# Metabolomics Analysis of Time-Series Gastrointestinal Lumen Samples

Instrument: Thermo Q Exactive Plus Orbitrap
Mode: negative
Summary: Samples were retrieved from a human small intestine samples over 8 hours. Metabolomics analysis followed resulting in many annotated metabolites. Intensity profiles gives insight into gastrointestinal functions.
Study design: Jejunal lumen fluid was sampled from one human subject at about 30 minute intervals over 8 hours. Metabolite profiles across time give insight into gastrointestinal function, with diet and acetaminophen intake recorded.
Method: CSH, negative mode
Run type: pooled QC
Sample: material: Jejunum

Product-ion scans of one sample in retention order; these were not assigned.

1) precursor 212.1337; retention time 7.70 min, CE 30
148.1116:100 146.0958:51 140.9998:34 92.0490:30 136.0423:26 156.0109:22 134.0268:5

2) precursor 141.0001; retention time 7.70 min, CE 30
121.0107:100 106.0829:94 115.8510:90 107.0758:89 134.1217:88 137.8240:88 101.9637:83 89.8843:81 113.8732:78 74.9362:70 98.1023:70

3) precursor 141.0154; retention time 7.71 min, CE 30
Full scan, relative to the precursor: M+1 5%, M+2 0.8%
83.8181:100 78.4292:88

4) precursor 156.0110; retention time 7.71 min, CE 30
156.0110:100 92.0490:49 79.9795:4

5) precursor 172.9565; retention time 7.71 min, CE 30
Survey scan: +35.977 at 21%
154.9458:100 172.9565:20

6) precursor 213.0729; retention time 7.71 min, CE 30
213.0769:100 149.1151:11 147.0994:5 93.0522:2 142.0034:2 92.0488:2 140.9999:1 157.0146:1 136.0424:1 156.0112:1 137.0457:1 148.1116:1

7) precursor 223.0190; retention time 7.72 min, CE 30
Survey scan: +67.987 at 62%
141.0154:100 203.0322:3

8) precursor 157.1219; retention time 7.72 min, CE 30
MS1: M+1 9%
157.1219:100 113.9247:79 98.9374:15 75.0072:13 93.0523:4 89.0229:4 110.0170:3 96.9743:3

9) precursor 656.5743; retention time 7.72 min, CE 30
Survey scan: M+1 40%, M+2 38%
358.1273:100 130.0267:98 373.8883:91 101.9810:91 97.9886:86

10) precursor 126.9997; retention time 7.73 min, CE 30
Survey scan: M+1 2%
104.1025:100 79.4495:95 110.5112:93

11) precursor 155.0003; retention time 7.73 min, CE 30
72.9914:100 74.8330:20 142.2947:18 87.9009:17

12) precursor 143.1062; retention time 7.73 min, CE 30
143.1067:100 124.1214:23

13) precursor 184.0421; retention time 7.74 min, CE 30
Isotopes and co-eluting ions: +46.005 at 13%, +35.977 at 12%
184.0422:100 166.0312:10 76.9683:3 182.0272:3 94.9786:3

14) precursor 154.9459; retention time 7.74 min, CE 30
154.9458:100 72.9913:8 112.0699:1

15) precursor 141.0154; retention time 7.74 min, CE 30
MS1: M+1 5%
116.8814:100 85.9443:97 86.1203:92 117.0682:90 94.0710:85 90.0439:84 139.0598:81 105.9966:80 74.0029:77 123.1411:76 112.0429:76 113.0187:76 115.9792:71 106.9573:69

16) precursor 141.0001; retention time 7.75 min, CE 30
70.1066:100 70.1022:99

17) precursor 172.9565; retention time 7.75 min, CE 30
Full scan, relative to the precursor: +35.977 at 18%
154.9458:100 172.9564:20

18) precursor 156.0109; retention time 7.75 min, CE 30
156.0109:100 92.0489:46 79.9795:3 78.9717:2

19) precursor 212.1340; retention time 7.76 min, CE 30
148.1116:100 146.0959:48 140.9998:33 92.0490:32 136.0422:25 156.0108:20

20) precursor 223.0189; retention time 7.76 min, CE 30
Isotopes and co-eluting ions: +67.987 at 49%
141.0154:100 201.1595:4

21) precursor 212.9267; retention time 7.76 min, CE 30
149.1152:100 147.0994:42 93.0522:21 142.0035:20 92.0490:16 157.0143:15 136.0421:14 141.0000:14 137.0456:10 156.0105:10 148.1118:8

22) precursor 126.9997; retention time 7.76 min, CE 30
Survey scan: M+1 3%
82.2489:100

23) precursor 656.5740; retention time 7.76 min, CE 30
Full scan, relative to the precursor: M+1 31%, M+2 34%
637.8215:100 203.0350:91 480.7331:84

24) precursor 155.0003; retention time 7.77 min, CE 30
72.9914:100 138.8699:18 132.1568:18

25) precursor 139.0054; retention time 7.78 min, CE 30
96.9585:100 139.0057:27 89.1937:5 124.0131:4

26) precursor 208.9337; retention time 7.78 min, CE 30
126.9997:100 141.0155:24 166.9828:9 203.0321:9 191.0567:7 134.8355:6

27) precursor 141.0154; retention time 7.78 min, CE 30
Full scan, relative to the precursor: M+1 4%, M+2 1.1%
107.2515:100 80.4332:85 73.2813:84 131.5316:81

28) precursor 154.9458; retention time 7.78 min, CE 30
154.9458:100 72.9913:7 141.3591:1 92.1688:1 86.7073:1

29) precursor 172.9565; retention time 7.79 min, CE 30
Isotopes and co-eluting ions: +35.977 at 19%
154.9458:100 172.9565:20

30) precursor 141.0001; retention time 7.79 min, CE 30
82.8525:100 98.8386:87 100.2595:87 101.8958:80
